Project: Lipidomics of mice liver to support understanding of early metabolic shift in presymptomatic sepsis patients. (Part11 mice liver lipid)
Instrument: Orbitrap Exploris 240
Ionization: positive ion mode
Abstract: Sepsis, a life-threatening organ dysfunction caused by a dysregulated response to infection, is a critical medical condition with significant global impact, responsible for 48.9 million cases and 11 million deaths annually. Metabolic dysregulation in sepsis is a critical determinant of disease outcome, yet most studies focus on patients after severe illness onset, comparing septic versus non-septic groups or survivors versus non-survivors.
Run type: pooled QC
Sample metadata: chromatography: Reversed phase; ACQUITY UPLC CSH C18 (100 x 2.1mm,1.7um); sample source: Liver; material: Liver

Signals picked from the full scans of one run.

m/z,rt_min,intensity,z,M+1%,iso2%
839.789,16.20,1.9e5,3,80,-
927.741,16.21,1.9e6,1,62,-
948.800,16.21,1.4e6,1,70,-
943.715,16.21,1.3e6,1,67,54
1004.862,16.21,5.1e5,1,77,-
782.723,16.21,4.4e5,-,-,-
990.848,16.21,2.5e5,1,67,-
787.677,16.21,2.2e5,-,-,-
953.756,16.22,7.1e5,1,69,-
808.738,16.22,2.8e5,1,49,-
1425.391,16.22,2.3e5,1,113,88
969.731,16.23,6.5e5,1,64,-
1100.812,16.24,1.3e6,2,144,-
1100.312,16.24,5.7e5,-,-,-
937.288,16.25,3.3e5,2,67,-
961.762,16.25,2.0e5,1,66,-
956.809,16.25,2.0e5,1,78,58
860.769,16.26,6.8e5,1,55,-
865.726,16.26,4.3e5,1,59,18
839.709,16.26,2.8e5,1,60,-
935.746,16.28,4.2e5,1,56,-
930.789,16.28,3.3e5,1,89,-
951.722,16.28,3.1e5,1,72,-
881.700,16.28,2.3e5,1,64,-
986.854,16.28,1.8e5,1,66,-
886.784,16.29,4.3e5,1,62,-
891.741,16.29,3.2e5,1,55,21
955.768,16.29,2.2e5,1,60,-
907.716,16.29,1.9e5,1,56,40
859.715,16.32,4.0e5,1,57,-
854.761,16.32,3.7e5,1,58,-
875.692,16.32,2.0e5,1,57,-
885.733,16.33,9.0e5,1,65,25
901.705,16.33,4.8e5,1,66,-
930.759,16.33,2.9e5,1,52,-
910.821,16.33,2.5e5,1,72,-
880.777,16.34,1.1e6,1,59,29
936.836,16.34,6.4e5,1,65,28
922.825,16.34,2.3e5,1,78,-
1137.821,16.35,9.7e5,2,167,-
937.761,16.35,8.0e5,1,69,26
988.869,16.35,6.5e5,1,56,24
953.737,16.35,5.0e5,1,69,-
1137.321,16.35,4.1e5,-,-,-
960.834,16.35,2.4e5,1,81,-
974.855,16.35,2.4e5,1,66,-
962.853,16.37,1.7e6,1,67,27
927.721,16.37,1.5e6,1,68,-
828.792,16.37,1.3e6,-,-,-
932.806,16.37,1.2e6,1,75,-
934.819,16.37,1.1e6,1,74,-
884.854,16.37,6.8e5,-,-,-
948.838,16.37,6.6e5,1,80,-
833.747,16.37,5.9e5,-,-,-
870.832,16.37,4.4e5,-,-,-
849.723,16.37,3.2e5,-,-,-
899.875,16.37,2.7e5,1,57,-
913.893,16.37,2.4e5,1,50,-
827.710,16.38,1.4e6,1,59,27
796.739,16.38,1.1e6,1,56,21
855.813,16.38,1.0e6,1,71,-
852.800,16.38,8.8e5,1,49,13
864.801,16.38,7.8e5,1,52,-
838.785,16.38,2.9e5,-,-,-
484.385,16.38,2.3e5,-,-,-
344.228,16.38,1.9e5,-,-,-
843.684,16.39,6.4e5,1,50,25
801.693,16.39,4.9e5,1,53,-
974.298,16.39,4.1e5,2,78,-
701.192,16.39,2.4e5,3,76,-
973.798,16.39,1.9e5,-,-,-
540.447,16.40,2.4e5,-,-,-
382.316,16.40,2.1e5,-,-,-
476.306,16.40,1.9e5,-,-,-
600.468,16.40,1.7e5,-,-,-
723.535,16.41,3.5e5,1,37,-
889.800,16.41,2.6e5,-,-,-
739.887,16.41,2.1e5,3,99,-
790.585,16.41,2.1e5,-,-,-
549.416,16.41,1.8e5,-,-,-
964.715,16.42,3.8e5,1,57,-
937.700,16.42,3.1e5,1,63,37
759.232,16.42,2.7e5,-,-,-
811.101,16.42,2.6e5,-,-,-
752.560,16.42,2.6e5,1,58,-
760.463,16.42,2.4e5,-,-,-
732.544,16.42,2.3e5,-,-,-
616.463,16.42,2.1e5,-,-,-
272.944,16.42,1.8e5,-,-,-
203.086,16.43,5.6e5,-,-,-
915.813,16.43,4.9e5,-,-,-
973.744,16.43,2.4e5,-,-,-
1079.947,16.43,2.0e5,-,-,-
954.847,16.44,3.6e5,-,-,-
968.864,16.44,3.6e5,-,-,-
970.877,16.44,3.2e5,1,63,-
941.827,16.44,2.9e5,-,-,-
716.523,16.44,2.8e5,-,-,-
681.484,16.44,2.4e5,-,-,-
424.363,16.44,2.0e5,-,-,-
926.816,16.45,1.9e6,1,81,-
982.880,16.45,7.9e5,1,67,-
931.773,16.45,7.5e5,-,-,-
947.745,16.45,4.9e5,1,71,32
759.568,16.45,2.2e5,3,81,-
745.547,16.45,1.8e5,-,-,-
1174.331,16.46,3.2e5,2,206,-
789.578,16.46,2.0e5,-,-,-
908.810,16.47,3.3e5,-,-,-
913.761,16.47,3.0e5,1,56,-
964.869,16.47,2.0e5,-,-,-
1011.307,16.50,2.7e5,2,105,-
950.812,16.51,2.6e5,-,-,-
955.771,16.51,1.9e5,1,56,-
810.755,16.53,4.9e5,1,55,-
866.816,16.53,3.4e5,1,53,22
815.710,16.53,3.2e5,1,61,20
836.769,16.53,3.0e5,1,56,-
841.726,16.53,1.8e5,1,67,-
862.783,16.54,3.6e5,1,56,-
867.741,16.54,2.5e5,1,58,-
888.797,16.56,4.0e5,1,58,-
893.757,16.56,2.9e5,1,60,-
1211.340,16.56,2.3e5,2,213,-
909.731,16.56,1.9e5,1,63,-
832.775,16.56,1.8e5,1,58,-
858.791,16.59,5.0e5,1,62,22
863.746,16.59,4.7e5,1,62,22
879.720,16.59,2.7e5,1,65,-
884.805,16.59,2.2e5,1,57,-
914.859,16.59,2.2e5,1,68,-
929.736,16.62,8.9e5,1,67,23
882.794,16.62,6.4e5,1,61,-
887.746,16.62,5.9e5,1,68,-
938.852,16.62,4.7e5,1,52,-
903.721,16.62,4.0e5,1,54,-
936.835,16.62,4.0e5,1,58,-
934.821,16.62,3.5e5,1,77,-
939.778,16.62,3.3e5,1,62,24
955.756,16.62,2.3e5,1,66,29
908.808,16.63,1.4e6,1,65,32
913.762,16.63,1.4e6,1,63,23
964.869,16.63,8.5e5,1,65,25
950.853,16.63,3.1e5,1,78,-
990.885,16.64,1.9e5,1,83,-
1248.850,16.66,4.2e5,2,168,-
918.848,16.67,1.9e6,1,64,31
871.715,16.67,1.2e6,1,51,23
892.833,16.67,1.1e6,1,61,-
880.832,16.67,1.0e6,1,49,-
845.699,16.67,3.6e5,1,48,-
866.818,16.67,3.4e5,1,60,-
682.180,16.67,1.7e5,-,-,-
824.770,16.69,1.6e6,1,55,15
202.078,16.69,1.1e6,-,-,-
829.726,16.69,7.0e5,1,65,16
203.086,16.69,2.5e5,-,-,-
917.829,16.69,2.2e5,-,-,-
760.553,16.69,1.9e5,-,-,-
923.746,16.70,1.9e6,1,68,27
928.832,16.70,1.6e6,1,66,-
930.846,16.70,1.5e6,1,56,-
944.864,16.70,1.4e6,1,67,29
984.895,16.70,7.4e5,1,62,40
949.761,16.70,4.4e5,1,61,29
556.442,16.70,2.0e5,-,-,-
957.867,16.70,1.9e5,-,-,-
933.789,16.71,7.3e5,1,58,-
970.879,16.71,3.0e5,1,57,-
843.742,16.81,2.1e5,1,57,-
865.761,16.83,4.1e5,1,61,20
860.807,16.84,5.8e5,1,60,26
916.875,16.84,5.6e5,1,63,-
838.785,16.84,3.6e5,-,-,-
894.848,16.84,3.4e5,1,53,25
834.791,16.84,2.9e5,1,58,-
890.860,16.84,2.6e5,1,56,-
839.746,16.84,2.1e5,1,56,-
942.888,16.84,1.9e5,1,70,-
886.823,16.85,2.2e5,1,60,-
675.678,16.86,1.1e6,1,48,12
680.634,16.86,7.5e5,1,52,11
1354.251,16.86,5.6e5,1,96,51
1337.265,16.86,3.3e5,-,-,-
1332.318,16.86,2.8e5,-,-,-
1026.995,16.86,2.3e5,1,68,-
696.608,16.87,3.7e5,1,52,15
548.504,16.87,3.1e5,-,-,-
909.788,16.94,7.2e5,1,60,18
930.848,16.94,4.5e5,1,70,-
935.805,16.94,3.0e5,1,62,19
986.911,16.94,2.4e5,1,68,39
946.880,16.94,2.2e5,1,78,25
904.833,16.95,1.1e6,1,67,33
878.817,16.95,8.1e5,1,57,-
960.895,16.95,6.2e5,1,66,24
883.772,16.95,5.4e5,1,66,22
934.879,16.95,4.9e5,1,64,28
925.762,16.95,4.1e5,1,59,25
899.746,16.95,2.7e5,1,57,27
873.731,16.95,1.9e5,1,69,-
920.864,16.95,1.9e5,1,69,-
852.801,16.96,7.1e5,1,55,18
908.864,16.96,4.9e5,1,54,17
857.757,16.96,4.2e5,1,58,22
880.833,17.21,4.9e5,1,60,18
936.895,17.21,3.0e5,1,66,-
885.788,17.21,2.7e5,1,63,22
908.864,17.45,3.0e5,1,53,24
964.926,17.45,2.1e5,1,77,-
1263.187,18.02,2.1e5,1,97,39
774.565,18.40,1.9e5,-,-,-
371.241,19.11,7.0e5,-,-,-
294.939,20.33,2.3e5,-,-,-
228.105,20.48,8.8e5,-,-,-
721.579,20.53,3.8e5,-,-,-
243.942,20.60,2.5e5,-,-,-
722.582,20.87,2.2e5,1,34,-
216.923,20.96,4.9e5,-,-,-
245.100,20.96,2.2e5,-,-,-
304.300,20.98,3.2e5,1,28,-
217.105,20.98,2.8e5,-,-,-
624.847,20.98,1.9e5,-,-,-
360.363,20.99,1.4e6,1,29,3
420.885,20.99,3.0e5,-,-,-
488.873,20.99,2.4e5,-,-,-
352.898,20.99,2.2e5,-,-,-
556.860,20.99,2.1e5,-,-,-
692.835,21.00,1.8e5,-,-,-
226.951,21.01,1.8e6,1,5,-
272.944,21.01,5.1e5,1,16,16
295.957,21.01,3.8e5,-,-,-
680.869,21.01,2.0e5,1,20,-
340.932,21.01,1.8e5,-,-,-
430.914,21.03,9.7e5,1,7,-
362.926,21.03,6.7e5,1,7,-
498.901,21.03,6.6e5,1,8,-
566.889,21.03,6.2e5,1,8,-
702.863,21.03,4.1e5,1,14,-
395.411,21.03,3.6e5,1,24,-
408.919,21.03,3.5e5,1,20,14
242.925,21.03,3.0e5,-,-,-
476.907,21.03,2.5e5,-,-,-
838.839,21.03,2.4e5,1,19,-
304.895,21.03,2.3e5,-,-,-
634.876,21.04,5.0e5,1,10,-
770.851,21.04,3.0e5,-,-,-
560.871,21.04,2.6e5,-,-,-
612.881,21.04,2.5e5,1,20,-
544.894,21.04,2.3e5,1,23,16
446.888,21.04,2.2e5,-,-,-
696.846,21.04,2.1e5,1,25,-
220.935,21.04,1.9e5,-,-,-
764.833,21.04,1.8e5,1,25,-
288.922,21.05,7.7e5,1,5,-
424.897,21.05,3.3e5,-,-,-
492.884,21.05,2.7e5,-,-,-
628.859,21.05,2.4e5,1,18,-
300.895,21.07,2.3e5,-,-,-
